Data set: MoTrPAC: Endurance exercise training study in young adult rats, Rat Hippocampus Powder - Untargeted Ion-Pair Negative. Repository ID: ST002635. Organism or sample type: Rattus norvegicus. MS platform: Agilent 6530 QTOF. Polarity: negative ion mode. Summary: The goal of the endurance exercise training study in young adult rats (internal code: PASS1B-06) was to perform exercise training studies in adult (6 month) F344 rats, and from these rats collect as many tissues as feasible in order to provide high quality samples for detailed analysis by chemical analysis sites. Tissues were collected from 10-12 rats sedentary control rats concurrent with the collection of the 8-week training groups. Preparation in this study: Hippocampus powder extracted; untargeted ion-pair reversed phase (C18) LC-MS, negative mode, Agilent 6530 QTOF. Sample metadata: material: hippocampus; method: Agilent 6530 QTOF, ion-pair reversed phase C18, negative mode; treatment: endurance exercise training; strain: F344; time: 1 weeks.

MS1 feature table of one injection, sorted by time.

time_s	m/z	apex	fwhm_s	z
11	616.932	1.4e3	6	-
16	362.292	1.1e3	10	-
18	234.977	1.8e3	10	-
19	59.015	3.3e3	17	-
20	310.203	2.5e3	6	-
20	614.915	1.2e3	9	-
22	127.001	1.2e3	8	-
23	718.916	1.1e3	14	-
26	545.012	1.3e3	33	-
26	634.928	1.2e3	7	-
26	492.941	1.1e3	12	-
26	610.906	1.1e3	18	-
27	560.953	1.1e3	9	-
28	574.952	1.3e3	29	-
30	616.918	1.3e3	4	-
30	600.959	1.3e3	10	-
30	698.932	1.1e3	13	-
33	632.895	1.1e3	8	-
42	540.970	1.2e3	23	-
44	656.951	1.2e3	7	-
46	534.913	1.4e3	9	-
50	658.946	1.2e3	13	-
50	698.936	1.2e3	8	-
51	576.941	1.2e3	9	-
52	640.944	1.1e3	8	-
55	600.958	1.2e3	17	-
55	618.922	1.2e3	21	-
60	726.987	3.5e3	5	-
60	816.942	2.6e3	8	-
61	496.959	3.5e3	4	-
61	562.986	3.1e3	5	-
61	299.004	2.3e3	5	-
61	692.912	2.0e3	5	-
61	602.961	1.9e3	8	-
62	1100.982	3.8e3	10	-
62	956.959	2.0e3	8	-
64	397.004	4.1e3	5	-
64	954.952	4.0e3	11	-
64	1052.934	3.6e3	11	-
64	1134.941	3.6e3	8	-
64	690.955	3.1e3	7	-
64	1150.924	2.8e3	9	-
64	1133.947	2.3e3	8	-
65	968.932	3.7e3	10	-
66	299.023	3.2e3	6	-
66	788.937	2.7e3	6	-
66	1051.943	1.9e3	7	-
66	1067.933	1.6e3	7	-
67	1080.918	4.9e3	5	-
67	1031.928	4.8e3	5	-
67	928.888	4.8e3	5	-
67	983.939	4.6e3	6	1
67	405.024	4.6e3	8	-
67	1156.442	4.6e3	7	1
67	1026.872	4.5e3	7	-
67	1129.913	4.5e3	7	2
67	1023.936	4.4e3	6	-
67	1172.419	4.3e3	7	1
67	1123.425	4.0e3	8	2
67	1096.894	4.0e3	6	1
67	1015.951	3.9e3	6	-
67	1082.423	3.9e3	5	2
67	942.863	3.8e3	6	-
67	1131.413	3.8e3	5	2
67	1026.005	3.7e3	8	-
67	1025.437	3.6e3	5	2
67	1171.414	3.6e3	4	-
67	1033.929	3.4e3	9	-
67	1137.903	3.4e3	4	-
67	1188.444	3.4e3	5	1
67	1107.449	3.4e3	6	2
67	602.989	3.3e3	8	-
67	1114.433	3.3e3	6	1
67	982.936	3.2e3	8	-
67	1073.436	3.2e3	4	-
67	486.036	3.2e3	8	-
67	1180.406	3.2e3	6	-
67	1039.918	3.2e3	4	-
67	1065.444	3.0e3	5	2
67	1147.449	3.0e3	8	2
67	1049.901	3.0e3	4	-
67	1032.430	2.9e3	5	2
67	1038.849	2.9e3	5	-
67	1106.445	2.9e3	6	-
67	748.896	2.7e3	4	-
67	1196.438	2.7e3	8	2
67	941.932	2.6e3	5	-
67	999.911	2.6e3	8	-
67	966.959	2.6e3	8	-
67	1155.438	2.6e3	7	-
67	881.040	2.2e3	6	-
67	1139.457	2.2e3	5	-
67	984.435	2.1e3	4	2
67	1099.456	2.1e3	8	-
67	1024.441	2.0e3	4	-
68	1097.957	4.5e3	8	1
68	159.000	3.9e3	5	-
68	1074.436	3.7e3	8	-
68	1146.881	3.3e3	8	1
68	536.957	3.0e3	10	-
68	1048.960	2.9e3	5	1
68	897.017	2.7e3	6	-
68	799.033	2.5e3	5	-
68	520.981	2.5e3	5	-
68	946.993	2.5e3	5	-
68	979.021	2.4e3	5	-
68	650.914	2.4e3	7	-
68	783.059	2.1e3	5	-
68	603.070	1.9e3	6	-
68	1160.949	1.8e3	9	-
69	945.999	2.5e3	8	-
69	1108.006	2.4e3	8	-
73	316.117	3.5e3	4	-
73	242.080	1.8e3	4	-
74	361.139	3.2e3	4	-
74	669.096	3.1e3	3	-
74	278.982	2.9e3	4	-
74	286.978	2.7e3	4	-
74	271.004	2.7e3	6	-
75	929.163	4.0e3	4	-
75	1098.221	3.2e3	5	-
75	759.149	2.0e3	4	-
75	778.136	2.0e3	3	-
75	794.108	1.9e3	5	-
75	596.165	1.8e3	4	-
75	521.035	1.6e3	5	-
75	1061.252	1.4e3	5	-
76	459.141	3.2e3	4	-
76	993.309	1.4e3	7	-
76	132.924	1.1e3	5	-
77	851.231	3.1e3	3	-
77	466.124	2.3e3	9	-
77	727.233	2.0e3	5	-
77	464.078	1.3e3	5	-
78	595.148	4.7e3	4	-
78	601.203	4.4e3	5	-
78	726.217	3.3e3	4	-
78	470.133	2.1e3	4	-
78	664.303	1.3e3	4	-
78	857.288	1.2e3	5	-
78	1067.337	1.1e3	5	-
79	1073.395	3.4e3	6	1
79	364.093	2.0e3	6	-
79	1170.538	1.8e3	3	-
79	863.341	1.5e3	3	-
79	1125.479	1.2e3	4	-
80	1047.548	4.7e3	5	-
80	669.341	2.8e3	4	-
80	1193.616	2.2e3	3	-
80	407.202	2.2e3	5	-
80	276.132	1.8e3	4	-
80	476.189	1.4e3	4	-
80	664.212	1.4e3	6	-
80	800.411	1.3e3	4	-
80	801.335	1.2e3	4	-
80	669.206	1.2e3	11	-
81	589.263	3.8e3	4	-
81	452.138	3.5e3	4	-
81	1079.450	2.7e3	5	1
81	686.237	1.7e3	4	-
81	634.235	1.6e3	4	-
81	670.265	1.6e3	4	-
81	1057.419	1.2e3	4	-
81	628.177	1.1e3	5	-
81	472.177	1.1e3	5	-
82	1045.011	3.3e3	6	1
82	283.114	2.3e3	5	-
82	796.286	2.0e3	5	-
82	169.063	1.9e3	4	-
82	277.060	1.9e3	5	-
82	333.178	1.7e3	4	-
82	555.171	1.4e3	4	-
82	436.115	1.3e3	4	-
83	196.029	1.7e3	10	-
84	307.073	4.5e3	4	-
84	496.193	1.7e3	4	-
84	397.115	1.4e3	5	-
85	768.281	4.2e3	4	-
85	867.255	4.0e3	3	-
85	448.094	3.6e3	4	-
85	454.146	3.5e3	4	-
85	1050.322	3.3e3	3	-
85	889.237	2.6e3	4	1
85	265.027	2.5e3	4	-
85	857.307	2.3e3	4	-
85	242.080	2.3e3	11	-
85	1102.315	1.9e3	6	-
85	820.277	1.5e3	4	-
85	369.098	1.3e3	4	-
85	931.282	1.3e3	4	-
85	1072.303	1.1e3	4	-
86	1060.270	4.8e3	5	-
86	1018.223	4.1e3	5	1
86	422.050	3.9e3	5	-
86	758.168	3.4e3	5	-
86	694.139	3.3e3	4	-
86	506.144	2.7e3	11	-
86	835.160	2.5e3	5	-
86	617.147	2.5e3	5	-
86	1191.337	2.2e3	4	-
